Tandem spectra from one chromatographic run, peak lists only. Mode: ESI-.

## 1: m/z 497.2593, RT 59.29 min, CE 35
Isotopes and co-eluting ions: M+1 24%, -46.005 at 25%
451.320/999

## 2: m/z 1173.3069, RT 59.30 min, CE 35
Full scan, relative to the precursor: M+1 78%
1129.313/999, 1130.304/782, 1087.594/62, 1088.333/51, 565.150/36, 1025.249/35, 1111.343/34, 965.403/32, 1112.365/29

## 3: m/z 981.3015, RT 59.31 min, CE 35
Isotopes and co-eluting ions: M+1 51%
936.483/999, 937.678/701, 365.347/628, 747.650/561, 950.994/526, 564.105/346, 716.215/330, 672.621/329, 463.500/294, 871.613/258

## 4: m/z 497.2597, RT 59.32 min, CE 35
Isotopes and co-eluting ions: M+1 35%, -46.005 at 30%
451.418/999

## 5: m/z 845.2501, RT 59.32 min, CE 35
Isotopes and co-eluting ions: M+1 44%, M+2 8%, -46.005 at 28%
802.315/999, 801.484/921, 827.558/801, 779.305/471, 522.472/328, 784.095/301, 670.364/241, 575.206/232, 668.400/174, 669.311/160

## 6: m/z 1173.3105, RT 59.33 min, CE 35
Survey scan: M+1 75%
1130.240/999, 1129.207/310, 966.036/44, 1088.440/31, 997.417/26, 1112.497/25, 760.780/23

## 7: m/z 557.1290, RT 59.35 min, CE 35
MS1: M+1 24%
513.263/999

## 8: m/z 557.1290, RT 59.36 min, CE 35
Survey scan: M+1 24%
514.183/999, 513.160/297

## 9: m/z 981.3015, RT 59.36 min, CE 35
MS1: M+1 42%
963.483/999, 953.585/973, 539.041/740, 758.452/715, 564.615/648, 895.287/646, 805.295/596, 936.324/552, 545.222/510, 605.453/470

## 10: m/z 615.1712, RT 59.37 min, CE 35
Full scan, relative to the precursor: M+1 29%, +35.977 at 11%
471.242/999, 469.368/623, 468.506/592, 427.227/331, 513.244/228, 553.295/224, 597.328/223, 307.150/176, 467.559/174, 451.155/160

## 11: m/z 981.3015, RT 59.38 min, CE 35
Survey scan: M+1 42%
938.317/999, 949.376/525, 808.177/517, 886.465/422, 919.538/382, 490.047/368, 653.337/355, 937.483/350, 819.438/328, 883.615/321

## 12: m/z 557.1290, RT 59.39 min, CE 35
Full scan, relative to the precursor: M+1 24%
513.165/999, 471.212/21

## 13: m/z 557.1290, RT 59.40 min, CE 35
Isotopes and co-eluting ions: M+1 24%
514.241/999, 513.160/295, 535.870/37

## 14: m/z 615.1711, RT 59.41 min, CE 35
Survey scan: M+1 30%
471.155/999, 469.297/691, 468.338/289, 427.308/240, 553.233/200, 513.202/193, 451.274/170, 307.048/154, 597.292/144, 570.835/115

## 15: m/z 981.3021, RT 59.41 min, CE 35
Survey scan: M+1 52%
545.318/999, 831.313/946, 938.283/717, 753.622/500, 632.542/456, 787.910/449, 896.271/425, 963.441/421, 737.396/372, 964.186/316

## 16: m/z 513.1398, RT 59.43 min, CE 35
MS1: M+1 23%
349.214/999, 367.241/765, 162.988/705, 469.274/341, 409.242/59, 307.231/43, 491.722/30, 495.300/29

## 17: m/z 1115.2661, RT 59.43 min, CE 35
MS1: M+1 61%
1028.330/999, 1027.292/736, 1072.040/332, 1071.080/228, 1030.093/48, 986.261/38, 1098.485/30, 863.224/27, 864.413/22

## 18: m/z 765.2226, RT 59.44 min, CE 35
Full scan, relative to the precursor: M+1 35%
721.432/999, 720.821/286, 743.577/44, 749.877/41, 722.476/36, 680.763/36, 711.381/30, 732.635/27, 719.623/25, 742.941/24

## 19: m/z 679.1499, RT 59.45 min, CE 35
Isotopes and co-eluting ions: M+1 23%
635.275/999, 593.167/47, 646.303/40, 660.457/39, 661.287/35, 617.438/30, 634.260/25, 633.293/21

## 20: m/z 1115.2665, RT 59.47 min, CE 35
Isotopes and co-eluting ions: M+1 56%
1027.216/999, 1071.132/260, 1029.095/49, 985.333/34

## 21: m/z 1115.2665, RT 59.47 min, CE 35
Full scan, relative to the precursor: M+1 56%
1028.314/999, 1027.278/477, 1072.154/316, 1071.039/110, 1030.151/57, 1054.287/35, 863.297/30, 1029.416/25, 1083.509/24

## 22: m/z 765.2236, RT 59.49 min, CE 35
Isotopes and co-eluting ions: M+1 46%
721.186/999, 747.536/54, 617.068/44, 703.356/28, 742.838/24, 589.316/20

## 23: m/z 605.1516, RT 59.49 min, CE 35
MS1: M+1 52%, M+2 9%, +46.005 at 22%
269.068/999, 563.233/578, 473.290/298, 545.331/261, 443.169/81, 311.068/36, 455.338/29, 587.342/21

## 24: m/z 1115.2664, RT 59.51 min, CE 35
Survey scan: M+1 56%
1027.262/999, 1071.030/222, 1028.862/95, 985.121/29, 1053.374/22

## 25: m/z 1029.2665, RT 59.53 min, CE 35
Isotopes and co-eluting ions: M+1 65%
986.285/999, 985.360/113, 703.058/38, 718.567/33, 774.441/28, 886.004/27, 425.210/27, 658.209/27, 1011.551/25, 986.941/24

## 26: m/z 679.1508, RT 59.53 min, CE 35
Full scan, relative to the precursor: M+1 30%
635.211/999, 646.336/67, 661.399/46, 633.152/46, 503.490/33, 656.220/23, 533.194/23, 481.117/21

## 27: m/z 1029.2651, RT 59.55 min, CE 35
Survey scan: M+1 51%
986.237/999, 944.429/84, 1012.118/69, 657.362/43, 969.437/40, 983.350/37, 868.497/31, 591.379/23, 954.691/22, 721.494/21

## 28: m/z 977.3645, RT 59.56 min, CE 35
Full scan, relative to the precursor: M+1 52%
933.529/999, 932.827/62, 776.385/25

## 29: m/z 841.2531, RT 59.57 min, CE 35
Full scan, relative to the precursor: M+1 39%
797.403/999, 798.387/607, 269.051/557, 823.490/529, 545.302/500, 720.495/430, 808.373/390, 822.223/385, 570.277/368, 306.128/345

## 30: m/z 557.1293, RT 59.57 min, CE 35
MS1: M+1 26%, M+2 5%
515.292/999, 514.404/178, 513.321/105, 540.998/76, 536.578/39, 475.043/30, 414.174/24, 460.154/22, 473.271/21, 542.735/21

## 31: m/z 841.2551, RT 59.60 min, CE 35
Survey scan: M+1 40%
570.428/999, 797.377/895, 587.294/742, 269.049/737, 270.163/719, 822.709/608, 796.687/576, 588.306/435, 568.934/423, 503.885/379

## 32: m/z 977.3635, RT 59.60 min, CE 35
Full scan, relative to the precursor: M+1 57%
933.372/999, 954.946/57, 959.351/35, 875.243/29, 785.399/28, 527.348/27, 947.662/25, 850.740/23, 605.238/20

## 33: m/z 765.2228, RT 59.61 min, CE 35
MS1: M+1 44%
722.226/999, 618.329/167, 721.234/104, 747.429/103, 586.538/77, 563.355/66, 729.443/65, 748.272/64, 703.528/56, 645.252/50

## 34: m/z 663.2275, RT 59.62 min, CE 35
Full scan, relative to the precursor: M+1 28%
619.362/999, 631.234/470, 645.462/460, 617.198/375, 588.387/333, 616.272/266, 601.205/214, 602.548/198, 605.185/179, 587.740/149

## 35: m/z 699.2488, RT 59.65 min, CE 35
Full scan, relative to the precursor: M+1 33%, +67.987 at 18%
655.401/999, 613.422/52, 654.783/52, 681.272/35, 509.350/31, 680.365/26

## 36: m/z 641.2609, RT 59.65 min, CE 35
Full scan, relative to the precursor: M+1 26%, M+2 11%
609.271/999, 597.330/183, 565.318/55, 487.264/32, 623.501/31, 519.310/24, 595.050/21

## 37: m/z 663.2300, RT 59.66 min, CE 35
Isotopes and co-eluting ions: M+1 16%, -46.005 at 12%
619.453/999, 645.397/281, 600.362/150, 543.378/148, 631.523/135, 616.965/128, 547.359/113, 602.458/108, 430.152/96, 626.864/84

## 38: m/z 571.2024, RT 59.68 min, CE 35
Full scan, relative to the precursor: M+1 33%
553.448/999, 527.256/981, 427.220/546, 541.617/379, 557.144/358, 515.305/329, 544.816/307, 552.713/305, 507.411/278, 511.422/249

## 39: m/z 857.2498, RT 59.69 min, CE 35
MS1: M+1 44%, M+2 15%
813.381/999, 812.363/272, 587.121/105, 838.630/61, 811.708/59, 825.188/45, 833.292/43, 727.362/37, 677.150/36, 839.621/26

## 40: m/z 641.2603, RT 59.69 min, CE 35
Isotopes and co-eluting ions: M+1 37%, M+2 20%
609.279/999, 597.376/166, 565.349/86, 519.267/46, 487.187/46, 595.068/30, 509.455/25

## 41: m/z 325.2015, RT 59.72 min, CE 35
307.239/999, 289.204/635, 171.131/403, 310.265/400, 201.196/391, 235.154/250, 255.201/222, 237.156/200, 183.078/127, 211.193/120

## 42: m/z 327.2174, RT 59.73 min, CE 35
291.234/999, 309.300/718, 211.219/619, 269.254/386, 229.238/342, 251.254/288, 171.046/236, 239.279/183, 233.207/139, 273.313/100

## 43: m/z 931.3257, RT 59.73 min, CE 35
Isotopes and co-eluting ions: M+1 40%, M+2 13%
887.407/999, 899.389/517, 912.112/442, 910.898/380, 913.829/317, 587.503/178, 515.282/168, 886.459/159, 843.394/143, 717.653/132

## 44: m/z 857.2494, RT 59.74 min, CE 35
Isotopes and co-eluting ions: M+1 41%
813.417/999, 812.619/302, 587.322/142, 838.851/70, 680.333/68, 653.914/49, 825.115/45, 811.164/42, 789.651/40, 814.259/36

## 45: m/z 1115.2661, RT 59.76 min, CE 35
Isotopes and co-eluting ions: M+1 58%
1029.350/999, 1028.394/972, 1073.089/317, 1072.250/249, 1027.555/177, 1098.510/53, 1031.099/51, 1030.292/50, 673.154/36, 1084.663/27

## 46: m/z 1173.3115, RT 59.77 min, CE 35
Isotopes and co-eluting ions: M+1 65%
1129.315/999, 1155.321/127, 1109.499/119, 1142.151/93, 834.987/87, 1084.304/79, 1087.131/79, 571.184/78, 1154.412/75, 1016.870/73

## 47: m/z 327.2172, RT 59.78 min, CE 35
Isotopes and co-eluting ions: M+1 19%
291.243/999, 309.265/827, 183.162/725, 211.159/513, 229.081/397, 269.327/386, 171.048/251, 239.175/219, 251.190/190, 233.189/132

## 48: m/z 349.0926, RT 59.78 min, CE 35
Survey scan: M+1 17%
201.002/999, 331.339/98, 330.286/89, 145.023/78, 303.182/49, 313.123/27, 304.770/26, 163.064/24, 118.972/20

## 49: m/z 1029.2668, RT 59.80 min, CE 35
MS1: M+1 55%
985.310/999, 1010.674/39, 943.314/37, 1011.715/33, 679.363/24

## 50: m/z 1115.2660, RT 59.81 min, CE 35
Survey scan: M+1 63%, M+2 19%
1029.153/999, 1073.183/187, 1072.019/96, 1030.905/40, 1027.466/38, 1099.389/36, 987.340/35, 679.115/21, 1029.776/21

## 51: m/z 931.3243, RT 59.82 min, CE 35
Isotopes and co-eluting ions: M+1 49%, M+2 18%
886.695/999, 887.506/849, 605.478/766, 771.617/758, 913.970/755, 563.497/724, 353.195/582, 521.051/551, 728.220/542, 908.777/507

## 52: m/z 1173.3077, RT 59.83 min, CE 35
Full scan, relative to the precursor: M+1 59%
1129.315/999, 737.373/123, 1154.512/109, 717.368/93, 1087.506/71, 1097.425/60, 917.633/45, 551.174/39, 760.240/38, 964.962/37

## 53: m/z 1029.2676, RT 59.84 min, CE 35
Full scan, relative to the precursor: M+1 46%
985.258/999, 943.215/44, 927.579/40, 421.367/36, 809.406/24, 984.411/21

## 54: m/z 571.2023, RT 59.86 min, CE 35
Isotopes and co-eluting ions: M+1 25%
554.227/999, 471.424/414, 470.527/372, 509.882/301, 528.204/274, 439.207/239, 527.140/209, 307.199/197, 510.665/185, 390.337/173

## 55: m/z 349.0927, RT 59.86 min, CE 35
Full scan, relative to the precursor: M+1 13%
201.079/999, 330.323/92, 303.128/69, 144.990/67, 331.376/41, 304.995/26, 119.045/23, 321.282/23, 313.382/22

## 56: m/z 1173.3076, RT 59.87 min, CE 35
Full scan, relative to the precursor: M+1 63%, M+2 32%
1130.335/999, 1129.489/489, 1155.585/310, 1111.428/170, 761.022/140, 1097.472/136, 414.264/120, 1084.139/107, 877.427/100, 1088.562/75

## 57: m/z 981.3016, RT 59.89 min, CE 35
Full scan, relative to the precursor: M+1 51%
937.180/999, 907.386/109, 958.783/107, 847.312/82, 885.516/64, 920.658/61, 546.453/61, 862.066/58, 865.485/58, 673.438/53

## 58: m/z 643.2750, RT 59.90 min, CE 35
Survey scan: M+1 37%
611.291/999, 567.367/156, 520.223/71, 599.358/21

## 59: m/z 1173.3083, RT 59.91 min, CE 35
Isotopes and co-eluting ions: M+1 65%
1129.284/999, 1130.220/914, 469.300/267, 717.244/212, 702.371/199, 1088.241/142, 1130.887/119, 1113.759/116, 986.411/115, 965.558/104

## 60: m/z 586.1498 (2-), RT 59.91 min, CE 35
564.272/999, 545.299/395, 269.076/220, 462.879/76, 567.296/61, 268.117/52, 487.224/50, 541.452/36, 431.080/34, 542.399/34

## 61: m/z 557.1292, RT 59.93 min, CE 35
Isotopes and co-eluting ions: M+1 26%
513.227/999, 471.127/32

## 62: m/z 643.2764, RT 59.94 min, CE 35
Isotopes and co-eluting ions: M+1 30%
611.303/999, 567.394/139, 520.340/65

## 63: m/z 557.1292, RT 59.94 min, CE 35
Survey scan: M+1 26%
514.071/999, 535.709/64

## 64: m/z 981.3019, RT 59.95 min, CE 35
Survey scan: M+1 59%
937.254/999, 656.986/105, 797.823/95, 963.595/91, 485.435/82, 673.576/80, 964.284/69, 936.278/68, 757.727/62, 860.759/57

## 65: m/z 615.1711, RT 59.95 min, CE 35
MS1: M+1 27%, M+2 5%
469.204/999, 471.173/989, 427.314/474, 553.264/287, 571.312/216, 307.094/203, 513.134/183, 509.300/180, 570.251/174, 597.400/142

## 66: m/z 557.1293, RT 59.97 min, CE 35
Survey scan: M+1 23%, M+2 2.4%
513.151/999, 471.351/33

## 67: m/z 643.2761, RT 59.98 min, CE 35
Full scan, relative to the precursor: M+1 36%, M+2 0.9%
612.331/999, 611.361/886, 568.352/139, 567.403/129, 520.337/64, 521.294/59

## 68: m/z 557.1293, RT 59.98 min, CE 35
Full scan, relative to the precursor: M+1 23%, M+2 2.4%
514.299/999, 513.664/311, 472.331/31, 535.787/31

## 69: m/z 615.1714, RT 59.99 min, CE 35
469.151/999, 471.270/887, 427.306/455, 451.185/222, 570.316/184, 553.257/183, 513.320/163, 509.191/156, 307.218/140, 425.233/124

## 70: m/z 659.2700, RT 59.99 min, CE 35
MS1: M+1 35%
536.265/999, 627.346/799, 524.251/152, 355.246/136, 583.322/115, 504.296/111, 641.368/104, 523.081/78, 609.431/65, 615.345/43

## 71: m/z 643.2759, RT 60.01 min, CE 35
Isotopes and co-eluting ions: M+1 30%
611.351/999, 612.328/847, 567.367/122, 568.447/120, 520.309/60, 521.309/49

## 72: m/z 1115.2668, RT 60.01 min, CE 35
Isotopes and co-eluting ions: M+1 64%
1028.257/999, 1027.291/855, 1070.974/363, 1072.086/281, 1097.379/52, 703.365/29, 864.435/26, 1029.302/25, 985.788/24, 1077.380/23

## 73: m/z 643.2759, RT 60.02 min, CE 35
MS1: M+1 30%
613.352/999, 612.349/477, 569.466/122, 568.442/71, 522.299/58, 611.511/57, 521.300/37

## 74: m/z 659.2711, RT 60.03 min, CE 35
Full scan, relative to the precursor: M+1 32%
627.290/999, 536.315/963, 524.332/215, 355.170/198, 641.331/102, 609.331/93, 504.287/87, 523.299/85, 491.201/55, 583.311/54

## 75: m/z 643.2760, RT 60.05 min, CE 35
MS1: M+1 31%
613.330/999, 612.385/498, 569.423/138, 568.344/65, 611.478/56, 522.340/45, 521.322/41, 567.393/21

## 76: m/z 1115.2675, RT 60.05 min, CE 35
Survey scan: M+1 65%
1027.249/999, 1071.160/178, 1096.400/47, 1070.558/38, 952.789/32, 951.925/29, 1097.104/28, 659.071/24

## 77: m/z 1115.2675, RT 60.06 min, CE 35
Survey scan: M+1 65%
1028.290/999, 1072.106/223, 1071.368/133, 1027.092/116, 1097.490/44, 678.300/43, 1098.225/41, 1029.979/41, 953.242/39, 938.419/38

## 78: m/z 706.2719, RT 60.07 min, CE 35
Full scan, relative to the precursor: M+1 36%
643.412/999, 662.282/622, 687.382/252, 661.233/234, 621.160/200, 566.213/188, 674.184/188, 554.266/173, 583.177/167, 589.615/157

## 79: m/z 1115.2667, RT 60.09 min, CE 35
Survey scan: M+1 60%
1027.257/999, 1071.256/363, 1097.311/105, 1070.615/91, 1029.074/43, 525.637/32, 1053.285/26, 832.454/23, 1016.423/22

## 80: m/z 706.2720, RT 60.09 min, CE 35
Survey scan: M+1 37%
643.235/999, 584.246/258, 590.347/242, 612.044/191, 688.361/173, 687.542/148, 620.023/130, 674.118/111, 669.839/97, 665.178/81

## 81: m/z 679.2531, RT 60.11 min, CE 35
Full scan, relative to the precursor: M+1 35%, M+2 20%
635.286/999, 587.289/778, 617.476/509, 661.005/505, 464.929/437, 533.390/364, 570.334/352, 605.245/350, 483.486/290, 402.187/276

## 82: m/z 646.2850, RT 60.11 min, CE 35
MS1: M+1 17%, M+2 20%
614.319/999, 613.327/155, 570.482/125, 612.333/66, 523.374/42, 568.469/30, 569.563/23, 522.370/21

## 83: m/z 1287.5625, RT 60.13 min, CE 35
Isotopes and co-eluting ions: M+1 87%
1255.360/999, 1269.450/837, 1213.051/610, 624.371/541

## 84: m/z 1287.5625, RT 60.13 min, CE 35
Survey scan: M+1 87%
1252.276/999, 1256.673/222

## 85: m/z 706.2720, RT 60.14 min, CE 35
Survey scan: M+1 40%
598.793/999, 675.352/909, 663.479/884, 689.382/837, 584.763/740, 685.075/714, 644.265/699, 687.407/671, 661.338/512, 325.107/422

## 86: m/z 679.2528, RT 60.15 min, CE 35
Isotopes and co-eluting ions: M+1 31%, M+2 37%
661.299/999, 635.286/860, 607.509/751, 533.292/398, 617.204/358, 485.432/341, 546.949/327, 503.494/280, 628.366/257, 575.664/250

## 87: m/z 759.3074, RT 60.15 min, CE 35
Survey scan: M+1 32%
715.385/999, 713.191/84, 483.353/44

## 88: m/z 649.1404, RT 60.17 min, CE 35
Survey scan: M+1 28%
605.268/999, 527.324/122, 604.544/103, 616.431/82, 630.234/66, 631.406/61, 526.170/50, 617.351/43, 611.304/21, 614.438/20

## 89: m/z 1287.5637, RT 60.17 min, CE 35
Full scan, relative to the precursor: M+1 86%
835.617/999, 995.475/927, 1171.268/633, 1222.748/552, 834.236/520, 1133.732/319

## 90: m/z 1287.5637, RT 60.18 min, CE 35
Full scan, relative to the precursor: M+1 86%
1110.522/999, 1270.650/906, 858.590/724, 1043.235/335

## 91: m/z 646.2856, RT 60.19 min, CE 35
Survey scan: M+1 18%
614.359/999, 613.379/411, 570.444/123, 612.425/88, 569.480/74, 523.310/41, 522.332/40, 568.336/30, 611.536/20

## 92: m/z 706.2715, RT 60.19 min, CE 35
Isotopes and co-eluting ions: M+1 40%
644.476/999, 687.359/699, 675.258/686, 303.189/483, 685.936/377, 645.666/296, 613.720/267, 521.127/261, 510.533/254, 583.398/225

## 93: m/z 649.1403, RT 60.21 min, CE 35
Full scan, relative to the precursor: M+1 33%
605.298/999, 527.316/197, 616.239/104, 631.269/49, 615.379/32, 630.288/29

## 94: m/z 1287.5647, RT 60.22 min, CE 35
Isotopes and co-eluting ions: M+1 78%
1245.191/999, 880.655/642, 681.244/491, 743.538/372

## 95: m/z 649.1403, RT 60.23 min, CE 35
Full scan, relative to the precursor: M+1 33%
606.282/999, 527.452/174, 605.582/109, 632.440/107, 528.279/97, 617.337/85, 618.389/68, 377.451/64, 482.104/61, 484.281/57

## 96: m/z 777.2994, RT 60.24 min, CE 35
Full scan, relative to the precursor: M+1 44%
733.463/999, 683.237/835, 691.679/669, 759.384/657, 363.340/430, 587.230/420, 767.898/389, 600.489/340, 734.273/251, 615.309/233

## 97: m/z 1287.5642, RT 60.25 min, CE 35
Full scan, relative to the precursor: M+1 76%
1245.558/999, 1271.642/412, 736.977/370, 1113.177/364

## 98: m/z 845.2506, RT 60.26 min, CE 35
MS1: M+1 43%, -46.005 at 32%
800.536/999, 801.500/802, 802.304/471, 756.558/351, 827.671/318, 301.173/292, 803.759/278, 514.428/277, 701.345/253, 643.651/252

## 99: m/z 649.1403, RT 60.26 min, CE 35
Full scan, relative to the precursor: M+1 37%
606.213/999, 632.328/122, 527.245/80, 528.413/61, 452.250/50, 568.998/49, 615.198/46, 631.109/44, 627.783/40, 612.273/35

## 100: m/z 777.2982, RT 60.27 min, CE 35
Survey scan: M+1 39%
733.522/999, 759.495/894, 469.257/296, 741.061/207, 731.270/202, 667.696/202, 615.303/163, 745.481/148, 742.517/134, 376.188/132

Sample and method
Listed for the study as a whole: Petroselinum crispum, blank sample
MS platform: LTQ-FT (Thermo Fisher Scientific)
Sample: tissue: shoot; organism: Petroselinum crispum; treatment: cultivation shelf grown; cultivar: Paramount
Study: LC-MS analysis of parsley
